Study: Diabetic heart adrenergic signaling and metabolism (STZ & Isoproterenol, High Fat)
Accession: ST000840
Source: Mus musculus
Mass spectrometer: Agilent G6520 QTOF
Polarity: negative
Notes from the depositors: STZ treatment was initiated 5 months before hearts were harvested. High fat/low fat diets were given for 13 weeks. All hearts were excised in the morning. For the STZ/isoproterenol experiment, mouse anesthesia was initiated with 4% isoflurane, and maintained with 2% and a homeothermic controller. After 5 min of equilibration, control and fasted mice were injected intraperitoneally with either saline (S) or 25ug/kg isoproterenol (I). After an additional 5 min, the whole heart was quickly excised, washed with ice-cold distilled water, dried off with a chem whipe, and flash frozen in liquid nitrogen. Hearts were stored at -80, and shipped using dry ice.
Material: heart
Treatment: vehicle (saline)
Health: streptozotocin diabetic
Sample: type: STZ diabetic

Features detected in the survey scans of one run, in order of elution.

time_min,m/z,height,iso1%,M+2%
19.30,354.943,1.0e3,-,-
19.30,1035.971,9.7e2,-,-
19.30,536.071,9.1e2,-,-
19.31,364.985,4.3e3,11,-
19.31,370.999,2.5e3,-,-
19.31,351.034,1.2e3,-,-
19.33,300.035,3.2e3,10,-
19.33,380.958,2.0e3,-,-
19.33,283.250,1.7e3,-,-
19.33,334.934,1.6e3,-,-
19.33,426.917,1.2e3,-,-
19.33,152.985,9.9e2,-,-
19.33,274.969,9.9e2,-,-
19.33,234.910,9.4e2,-,-
19.33,392.055,9.2e2,-,-
19.33,978.111,8.6e2,-,-
19.34,366.949,2.9e3,-,-
19.34,208.947,2.5e3,-,-
19.34,230.951,1.6e3,-,-
19.34,938.966,9.2e2,-,-
19.34,256.960,9.0e2,-,-
19.36,529.081,4.3e3,-,-
19.36,437.039,3.3e3,-,-
19.36,452.998,3.1e3,-,-
19.36,404.921,3.0e3,17,23
19.36,290.926,2.1e3,-,-
19.36,822.074,1.6e3,29,-
19.36,464.892,1.0e3,-,-
19.36,478.070,8.6e2,-,-
19.36,116.948,8.3e2,-,-
19.38,386.917,3.2e3,-,-
19.38,391.555,1.8e3,-,-
19.38,468.971,1.4e3,-,-
19.38,264.024,9.7e2,-,-
19.38,190.961,8.5e2,-,-
19.41,525.051,2.4e3,-,-
19.41,495.043,1.8e3,-,-
19.41,549.031,1.3e3,-,-
19.41,454.968,8.8e2,-,-
19.43,554.091,2.9e3,32,-
19.43,340.994,1.9e3,-,-
19.43,129.012,1.8e3,-,-
19.43,111.001,1.8e3,-,-
19.43,361.040,9.0e2,-,-
19.44,336.983,4.2e3,12,20
19.44,511.002,3.8e3,15,-
19.44,435.047,3.6e3,20,-
19.44,168.981,2.7e3,-,-
19.44,617.095,2.1e3,-,-
19.44,280.984,8.9e2,-,-
19.46,541.012,4.1e3,15,-
19.46,414.959,3.8e3,-,-
19.46,481.026,3.5e3,19,-
19.46,612.098,2.1e3,40,-
19.46,318.964,1.9e3,-,-
19.46,231.004,1.8e3,-,-
19.46,160.951,1.2e3,-,-
19.46,398.992,1.1e3,-,-
19.46,391.048,1.0e3,-,-
19.46,222.988,8.8e2,-,-
19.46,771.023,8.4e2,-,-
19.48,316.965,4.4e3,-,-
19.48,513.020,2.3e3,28,23
19.48,300.965,2.3e3,-,-
19.48,429.000,2.0e3,-,-
19.48,556.985,1.6e3,-,-
19.48,642.107,1.6e3,34,-
19.49,206.056,2.0e3,-,-
19.49,492.935,1.4e3,-,-
19.49,564.027,1.4e3,37,-
19.51,154.943,4.2e3,-,-
19.51,134.039,2.2e3,-,-
19.51,210.918,1.0e3,-,-
19.51,415.963,8.5e2,-,-
19.53,552.078,2.0e3,35,-
19.53,174.939,1.5e3,-,-
19.53,394.932,1.0e3,-,-
19.53,275.010,9.6e2,-,-
19.54,309.087,3.7e3,23,-
19.54,664.091,9.8e2,-,-
19.56,378.955,2.1e3,-,-
19.56,402.909,1.3e3,-,-
19.56,246.956,1.1e3,-,-
19.58,252.902,2.5e3,-,-
19.58,194.897,2.2e3,-,-
19.58,272.872,1.4e3,-,-
19.58,188.952,1.1e3,-,-
19.58,402.906,9.1e2,-,-
19.59,118.934,3.3e3,-,-
19.59,266.927,2.9e3,-,-
19.59,288.935,2.8e3,-,-
19.59,134.905,1.5e3,-,-
19.61,1017.925,9.0e2,-,-
19.61,256.225,8.6e2,-,-
19.63,257.911,1.0e3,-,-
19.64,420.979,1.2e3,-,-
19.64,731.066,1.0e3,30,-
19.66,709.083,3.4e3,32,23
19.66,386.017,2.0e3,-,-
19.68,504.057,3.0e3,22,-
